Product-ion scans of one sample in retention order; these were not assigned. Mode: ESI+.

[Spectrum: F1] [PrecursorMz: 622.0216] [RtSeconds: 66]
#m/z (Th) | I(rel) [%]
188.086 | 3
267.949 | 2
269.947 | 3
287.962 | 2
331.962 | 3
351.969 | 3
373.969 | 3
393.978 | 7
415.980 | 3
455.993 | 4
457.987 | 3
475.996 | 4
477.990 | 8
540.009 | 17
541.013 | 3
558.024 | 9
622.029 | 100

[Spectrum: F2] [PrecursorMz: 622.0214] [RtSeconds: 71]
#m/z (Th) | I(rel) [%]
188.083 | 2
269.952 | 2
287.958 | 2
288.937 | 2
289.949 | 2
331.966 | 4
393.976 | 5
395.974 | 2
413.987 | 2
415.977 | 3
455.990 | 4
475.994 | 4
477.990 | 9
540.008 | 15
541.009 | 2
558.019 | 4
622.030 | 100

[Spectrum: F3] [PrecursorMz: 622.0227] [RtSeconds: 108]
#m/z (Th) | I(rel) [%]
126.010 | 2
269.944 | 1
274.945 | 1
287.961 | 2
289.953 | 4
290.938 | 2
331.961 | 4
351.971 | 2
391.984 | 2
393.980 | 4
413.985 | 4
415.977 | 3
455.989 | 4
457.987 | 1
475.997 | 4
477.988 | 6
540.008 | 20
541.011 | 2
558.016 | 4
622.030 | 100

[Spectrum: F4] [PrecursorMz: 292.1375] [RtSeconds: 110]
#m/z (Th) | I(rel) [%]
118.085 | 24
119.075 | 5
130.085 | 7
132.098 | 12
136.096 | 9
142.084 | 8
144.098 | 18
146.078 | 58
147.081 | 9
159.111 | 21
170.075 | 11
188.085 | 100
189.088 | 13

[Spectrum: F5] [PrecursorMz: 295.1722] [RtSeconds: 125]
#m/z (Th) | I(rel) [%]
91.077 | 33
107.071 | 5
109.087 | 5
118.085 | 10
119.071 | 47
120.085 | 5
136.095 | 100
137.097 | 19

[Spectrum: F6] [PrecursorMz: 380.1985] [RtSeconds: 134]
#m/z (Th) | I(rel) [%]
112.109 | 6
130.069 | 8
147.095 | 7
183.145 | 11
200.166 | 10
213.100 | 12
227.126 | 10
255.122 | 12
272.147 | 100
273.152 | 12
315.186 | 40
316.187 | 5
375.189 | 24
376.189 | 6

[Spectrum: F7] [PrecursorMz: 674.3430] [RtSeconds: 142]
#m/z (Th) | I(rel) [%]
147.094 | 10
227.115 | 6
233.142 | 16
244.142 | 100
245.145 | 13
261.136 | 8
268.175 | 5
407.198 | 4
504.248 | 6

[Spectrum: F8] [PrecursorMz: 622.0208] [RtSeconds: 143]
#m/z (Th) | I(rel) [%]
127.107 | 13
129.123 | 16
155.098 | 13
171.092 | 18
183.164 | 12
189.101 | 13
229.137 | 9
244.144 | 15
247.944 | 12
268.148 | 11
287.957 | 12
289.958 | 13
290.942 | 9
331.960 | 30
341.194 | 12
351.970 | 15
373.967 | 13
393.977 | 21
413.977 | 18
415.976 | 18
455.991 | 18
457.986 | 9
475.995 | 23
477.988 | 39
540.008 | 100
541.009 | 13
558.022 | 30
585.372 | 11

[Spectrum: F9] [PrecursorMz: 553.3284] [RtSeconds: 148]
#m/z (Th) | I(rel) [%]
147.095 | 15
183.165 | 11
211.158 | 25
227.116 | 6
244.143 | 100
245.145 | 13

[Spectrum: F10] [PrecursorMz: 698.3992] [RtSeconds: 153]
#m/z (Th) | I(rel) [%]
143.134 | 4
171.121 | 6
183.164 | 36
184.166 | 4
199.122 | 5
211.158 | 46
212.160 | 6
215.153 | 6
217.133 | 51
218.135 | 5
226.136 | 6
257.127 | 4
268.176 | 27
269.176 | 5
284.200 | 4
294.192 | 22
295.191 | 7
300.165 | 5
312.203 | 100
313.205 | 19
318.175 | 46
319.175 | 9
339.213 | 4
365.224 | 7
381.256 | 4
383.235 | 13
384.234 | 6
454.305 | 4
482.298 | 10
510.294 | 6
528.305 | 26
529.311 | 6

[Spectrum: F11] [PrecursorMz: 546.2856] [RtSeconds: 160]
#m/z (Th) | I(rel) [%]
116.092 | 5
136.094 | 8
233.142 | 100
234.143 | 17
261.137 | 55
262.139 | 8
268.175 | 4
279.145 | 21
280.148 | 6
376.193 | 9

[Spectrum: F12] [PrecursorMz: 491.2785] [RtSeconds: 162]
#m/z (Th) | I(rel) [%]
136.095 | 31
183.163 | 6
211.157 | 4
229.168 | 100
230.171 | 15
233.142 | 4
235.157 | 16
236.158 | 5
245.141 | 22
263.151 | 5
279.146 | 7

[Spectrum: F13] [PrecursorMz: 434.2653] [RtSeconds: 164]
#m/z (Th) | I(rel) [%]
110.094 | 8
120.102 | 9
129.122 | 47
130.071 | 28
141.122 | 7
147.094 | 35
171.124 | 7
181.142 | 9
183.161 | 13
198.139 | 10
202.122 | 10
210.175 | 13
216.148 | 38
217.146 | 16
226.134 | 9
227.117 | 32
244.142 | 100
245.145 | 17
253.167 | 10
254.163 | 14
256.177 | 21
263.151 | 20
270.190 | 14
297.201 | 31
298.202 | 7
310.218 | 8
313.200 | 7
315.211 | 23
316.215 | 8
325.231 | 8
341.261 | 12
353.226 | 21
354.225 | 7
369.258 | 23
412.258 | 12
428.290 | 16

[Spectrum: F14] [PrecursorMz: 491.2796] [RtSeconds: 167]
#m/z (Th) | I(rel) [%]
120.102 | 6
136.095 | 26
154.090 | 5
183.163 | 10
211.158 | 6
217.149 | 5
229.168 | 100
230.170 | 13
233.141 | 10
235.155 | 18
245.141 | 53
246.142 | 10
263.151 | 14
279.148 | 7

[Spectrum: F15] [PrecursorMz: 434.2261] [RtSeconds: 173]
#m/z (Th) | I(rel) [%]
110.094 | 60
120.103 | 12
129.122 | 61
173.142 | 10
176.135 | 22
178.151 | 6
181.076 | 11
197.179 | 5
198.041 | 6
198.137 | 7
202.123 | 16
207.164 | 20
209.101 | 7
217.147 | 10
221.154 | 7
223.168 | 14
224.184 | 6
226.133 | 25
233.156 | 8
234.139 | 11
235.135 | 13
244.141 | 13
245.139 | 6
251.163 | 20
263.150 | 100
264.154 | 16
289.170 | 10
289.682 | 6
302.166 | 9
319.145 | 8
337.161 | 18
351.259 | 12
355.171 | 13
364.187 | 10
379.253 | 6
382.194 | 8

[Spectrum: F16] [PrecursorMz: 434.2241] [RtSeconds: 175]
#m/z (Th) | I(rel) [%]
102.115 | 8
110.093 | 71
120.100 | 12
129.124 | 55
166.081 | 18
176.134 | 33
181.078 | 12
202.123 | 12
207.164 | 21
209.104 | 12
217.147 | 20
221.154 | 13
223.169 | 9
224.185 | 7
226.132 | 33
228.143 | 7
233.157 | 7
234.139 | 17
235.137 | 14
240.147 | 8
244.144 | 16
245.148 | 8
251.163 | 19
263.151 | 100
264.154 | 19
279.158 | 7
289.167 | 9
293.168 | 7
302.163 | 17
311.180 | 7
337.159 | 17
351.257 | 12
355.168 | 11
364.185 | 19
382.196 | 13
422.245 | 8

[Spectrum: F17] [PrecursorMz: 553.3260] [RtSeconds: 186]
#m/z (Th) | I(rel) [%]
195.128 | 4
200.155 | 24
228.145 | 5
229.168 | 94
230.171 | 15
326.215 | 100
327.219 | 15

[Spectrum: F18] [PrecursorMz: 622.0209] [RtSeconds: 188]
#m/z (Th) | I(rel) [%]
120.102 | 8
127.109 | 8
129.122 | 10
143.126 | 9
155.101 | 21
171.095 | 19
189.101 | 8
211.154 | 10
226.134 | 8
229.166 | 11
244.140 | 9
263.150 | 18
286.159 | 9
287.956 | 9
289.959 | 10
291.951 | 8
318.181 | 11
326.214 | 10
329.967 | 8
331.962 | 21
333.957 | 10
351.969 | 12
353.962 | 9
362.184 | 9
393.975 | 33
413.983 | 27
415.978 | 15
455.990 | 23
475.997 | 19
477.991 | 32
540.009 | 100
541.011 | 12
558.021 | 28

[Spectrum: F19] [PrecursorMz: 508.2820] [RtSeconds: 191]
#m/z (Th) | I(rel) [%]
119.071 | 4
120.103 | 6
127.106 | 7
129.122 | 5
130.104 | 4
136.096 | 38
137.098 | 7
147.131 | 7
155.100 | 31
171.095 | 4
183.165 | 18
211.162 | 8
217.148 | 35
226.164 | 5
229.167 | 100
230.171 | 18
233.144 | 9
240.183 | 7
244.179 | 37
245.147 | 9
249.172 | 13
250.170 | 6
252.145 | 15
261.136 | 12
302.169 | 4
304.701 | 5
326.213 | 5
337.231 | 35
338.232 | 11
365.225 | 22
366.225 | 4

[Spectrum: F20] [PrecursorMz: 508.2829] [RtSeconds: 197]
#m/z (Th) | I(rel) [%]
119.069 | 12
120.102 | 20
127.108 | 14
129.122 | 6
136.095 | 44
147.129 | 14
155.099 | 52
156.099 | 5
183.165 | 43
211.158 | 7
217.147 | 73
218.149 | 9
224.156 | 6
226.168 | 15
229.167 | 6
233.141 | 26
240.183 | 20
244.178 | 100
245.151 | 22
246.147 | 5
252.146 | 37
261.135 | 21
262.136 | 5
268.174 | 9
284.148 | 5
304.702 | 11
305.205 | 6
337.231 | 91
338.234 | 18
365.226 | 52
366.227 | 10
399.208 | 7
434.276 | 4
454.308 | 5
484.295 | 9

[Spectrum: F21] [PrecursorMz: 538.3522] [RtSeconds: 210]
#m/z (Th) | I(rel) [%]
169.150 | 9
183.165 | 47
184.168 | 4
211.158 | 74
212.159 | 9
215.153 | 70
216.154 | 9
229.167 | 100
230.170 | 10
310.223 | 8
324.238 | 6
425.278 | 4

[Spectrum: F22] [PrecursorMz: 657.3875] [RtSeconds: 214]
#m/z (Th) | I(rel) [%]
171.165 | 8
199.159 | 11
263.151 | 57
264.153 | 13
360.200 | 100
361.203 | 22

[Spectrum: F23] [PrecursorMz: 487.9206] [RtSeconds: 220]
#m/z (Th) | I(rel) [%]
102.077 | 16
116.092 | 97
117.092 | 11
120.103 | 32
129.123 | 67
136.094 | 43
169.149 | 44
181.141 | 17
185.108 | 11
195.127 | 29
197.145 | 41
213.137 | 28
215.135 | 21
217.148 | 83
226.167 | 100
227.115 | 80
230.160 | 11
240.145 | 48
241.132 | 28
245.141 | 55
258.156 | 35
261.127 | 22
274.164 | 15
313.195 | 18
320.172 | 18
326.184 | 29
346.223 | 12
354.156 | 11
355.205 | 17
358.157 | 14
360.199 | 12
361.228 | 14
371.195 | 31
376.177 | 17
389.201 | 37
486.246 | 12

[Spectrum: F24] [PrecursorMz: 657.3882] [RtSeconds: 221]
#m/z (Th) | I(rel) [%]
171.165 | 4
197.142 | 5
199.159 | 8
263.150 | 58
264.153 | 10
360.198 | 100
361.202 | 23

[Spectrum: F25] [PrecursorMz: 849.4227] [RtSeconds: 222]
#m/z (Th) | I(rel) [%]
147.094 | 7
155.101 | 4
226.134 | 6
227.118 | 4
244.142 | 42
245.145 | 6
263.150 | 5
296.170 | 6
341.189 | 100
342.194 | 26
343.192 | 6
346.158 | 8
360.197 | 7
363.184 | 4
446.214 | 6
474.214 | 16
488.246 | 4
530.783 | 6
531.292 | 4
656.352 | 4
673.335 | 4
684.353 | 10

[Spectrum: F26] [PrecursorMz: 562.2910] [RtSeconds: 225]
#m/z (Th) | I(rel) [%]
115.106 | 5
120.101 | 26
129.122 | 16
136.095 | 7
166.102 | 8
169.150 | 16
181.117 | 10
197.141 | 11
209.106 | 7
213.135 | 5
217.143 | 15
226.167 | 37
233.142 | 7
244.144 | 9
245.142 | 12
261.141 | 5
263.150 | 100
264.155 | 13
274.166 | 7
292.173 | 8
303.183 | 12
320.172 | 4
326.180 | 19
355.218 | 5
360.196 | 5
361.224 | 6
371.214 | 5
373.229 | 19
389.225 | 12
427.275 | 4
466.245 | 8
489.236 | 5
508.295 | 5
518.274 | 6
536.285 | 27
537.291 | 5

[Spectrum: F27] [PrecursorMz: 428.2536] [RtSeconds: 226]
#m/z (Th) | I(rel) [%]
120.103 | 5
145.068 | 7
169.151 | 39
171.130 | 31
181.121 | 9
184.150 | 13
185.142 | 6
197.142 | 53
198.147 | 11
199.123 | 61
200.127 | 10
202.121 | 18
203.125 | 7
236.151 | 9
263.150 | 62
264.156 | 8
268.210 | 5
270.189 | 6
279.179 | 8
280.178 | 31
281.183 | 6
284.695 | 18
285.195 | 10
296.208 | 41
297.207 | 10
297.709 | 6
298.187 | 100
299.189 | 19
360.198 | 12
367.271 | 8
369.257 | 22
379.241 | 17
395.268 | 12
396.270 | 5
397.250 | 72
398.255 | 14

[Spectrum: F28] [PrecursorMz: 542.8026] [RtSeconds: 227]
#m/z (Th) | I(rel) [%]
119.101 | 7
169.150 | 15
197.143 | 32
199.127 | 5
212.118 | 4
213.103 | 6
230.127 | 23
263.151 | 100
264.152 | 17
280.175 | 8
296.207 | 21
297.207 | 6
298.187 | 13
311.176 | 4
314.150 | 5
331.170 | 12
360.198 | 58
361.203 | 12
397.252 | 7

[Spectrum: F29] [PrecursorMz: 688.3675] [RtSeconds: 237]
#m/z (Th) | I(rel) [%]
112.107 | 6
116.094 | 10
127.107 | 6
155.098 | 12
169.150 | 100
170.149 | 13
195.094 | 5
197.142 | 36
217.144 | 6
229.167 | 8
241.093 | 9
245.140 | 8
254.161 | 7
255.109 | 6
263.152 | 7
292.134 | 6
302.157 | 8
310.218 | 9
320.136 | 5
336.206 | 5
338.143 | 89
339.145 | 20
340.151 | 5
353.239 | 6
367.241 | 5
391.200 | 6
393.230 | 7
409.215 | 57
410.233 | 8
437.209 | 50
438.213 | 13
496.809 | 4
550.289 | 7
556.289 | 4
573.310 | 10
683.397 | 5

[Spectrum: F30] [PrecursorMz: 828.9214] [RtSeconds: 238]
#m/z (Th) | I(rel) [%]
115.107 | 5
181.113 | 5
198.140 | 4
209.107 | 11
226.134 | 20
244.142 | 36
245.145 | 8
263.150 | 7
278.161 | 4
296.172 | 4
323.181 | 10
341.191 | 100
342.192 | 16
395.234 | 9
406.215 | 7
434.207 | 22
435.213 | 5
436.259 | 9
526.270 | 9
531.256 | 6
645.347 | 5
673.340 | 10

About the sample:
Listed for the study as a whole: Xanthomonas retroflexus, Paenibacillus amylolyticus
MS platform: microTOF LC
Extract: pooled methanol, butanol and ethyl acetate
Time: 24 h
Medium: 50% tryptic soy agar
Dataset: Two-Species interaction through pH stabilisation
